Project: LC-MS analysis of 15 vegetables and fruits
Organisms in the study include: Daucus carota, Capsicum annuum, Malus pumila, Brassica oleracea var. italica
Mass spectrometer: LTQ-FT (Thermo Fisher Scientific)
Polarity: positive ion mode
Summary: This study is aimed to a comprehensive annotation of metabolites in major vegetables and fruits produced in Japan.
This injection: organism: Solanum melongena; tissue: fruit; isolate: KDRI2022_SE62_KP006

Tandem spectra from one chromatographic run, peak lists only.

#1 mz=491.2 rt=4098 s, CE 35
strong (>30%): 301.1
weak (<5%): 163.0 257.0 474.4 475.3

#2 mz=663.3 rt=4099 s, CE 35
strong (>30%): 471.5 607.3 608.2 619.6 628.6 645.4 646.5 654.9 663.5
medium (5-30%): 335.2 338.3 354.9 412.0 482.2 510.6 586.4 587.6 591.3 592.4 603.4 611.4 621.3 627.5 630.4 631.7 635.9 640.7 648.5

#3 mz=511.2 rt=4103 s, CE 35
strong (>30%): 301.1 319.2 493.1
medium (5-30%): 255.3 273.0 412.5 479.5 494.2
weak (<5%): 213.3 257.0 293.0 295.2 307.1 315.2 334.6 337.1 339.0 341.5 381.1 393.5 415.3 421.4 441.4 451.4 475.4 481.9 495.5 502.5

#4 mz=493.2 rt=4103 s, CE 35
strong (>30%): 301.1 302.2 476.3
medium (5-30%): 353.2 433.2 475.5
weak (<5%): 142.0 164.1 232.3 261.6 275.1 293.2 320.2 334.7 346.3 362.1 365.2 399.7 402.4 434.3 439.1 458.4 462.7 477.5 493.5

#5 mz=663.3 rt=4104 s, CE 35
strong (>30%): 363.3 628.3 645.8 646.6
medium (5-30%): 239.0 240.2 305.4 318.2 323.2 365.2 391.4 411.3 454.1 464.5 482.4 489.5 504.3 546.3 568.6 569.6 591.5 596.6 601.4 618.4 629.2 635.7 638.3 654.8

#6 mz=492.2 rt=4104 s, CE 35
strong (>30%): 299.1 300.1 474.3
medium (5-30%): 184.1 214.2 227.2 228.4 242.2 292.2 293.3 298.2 313.1 321.2 351.2 362.3 375.6 378.3 420.7 431.6 447.2 448.7 456.1 457.4 473.5
weak (<5%): 318.4 404.2 443.4 450.4

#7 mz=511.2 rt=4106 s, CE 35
strong (>30%): 301.1 319.2
medium (5-30%): 493.2
weak (<5%): 162.9 177.1 213.0 231.8 283.4 387.1 409.3 412.3 413.3 414.5 415.4 421.1 423.1 432.8 438.3 451.5 465.2 475.2 475.9 478.4 483.2 494.2

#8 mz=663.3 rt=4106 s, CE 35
strong (>30%): 629.5 646.1
medium (5-30%): 198.0 225.2 298.9 342.1 345.8 360.4 364.2 394.2 452.8 476.6 501.2 505.4 529.4 535.5 537.5 544.8 569.6 572.1 607.3 619.0 620.0 627.7 628.9 645.3 647.0 649.9

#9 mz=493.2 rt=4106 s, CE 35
strong (>30%): 301.1 302.1
medium (5-30%): 353.2 433.2 475.7 476.4
weak (<5%): 162.8 185.0 224.0 257.2 261.3 272.8 331.3 335.4 356.5 358.1 361.1 363.9 415.3 416.1 430.3 434.3 444.5 449.2 459.2 467.0 477.4 479.6

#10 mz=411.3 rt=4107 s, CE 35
strong (>30%): 290.2 393.1
medium (5-30%): 179.1 207.1 255.2 269.2 283.4 285.2 291.4 293.2 313.0 317.4 337.2 351.1 368.4 369.2 370.2 375.1 393.9 394.5
weak (<5%): 163.1 249.2 267.1 275.3 303.2 331.1 339.3 353.2

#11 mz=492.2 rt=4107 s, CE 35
strong (>30%): 277.0 299.2 300.2 456.6 473.4 474.2 475.3 483.5
medium (5-30%): 171.4 180.1 184.2 201.1 232.2 290.9 292.1 318.1 357.1 362.0 375.2 378.0 403.1 405.5 430.3 431.1 433.7 438.3 447.2 482.8

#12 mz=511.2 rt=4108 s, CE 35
strong (>30%): 301.2 319.1 493.1
medium (5-30%): 183.9 412.4
weak (<5%): 265.4 267.4 272.0 279.1 281.2 302.1 322.1 324.0 325.2 342.4 349.1 360.1 365.3 369.2 375.1 394.4 421.4 451.4 452.2 453.4 465.3 470.1 494.4
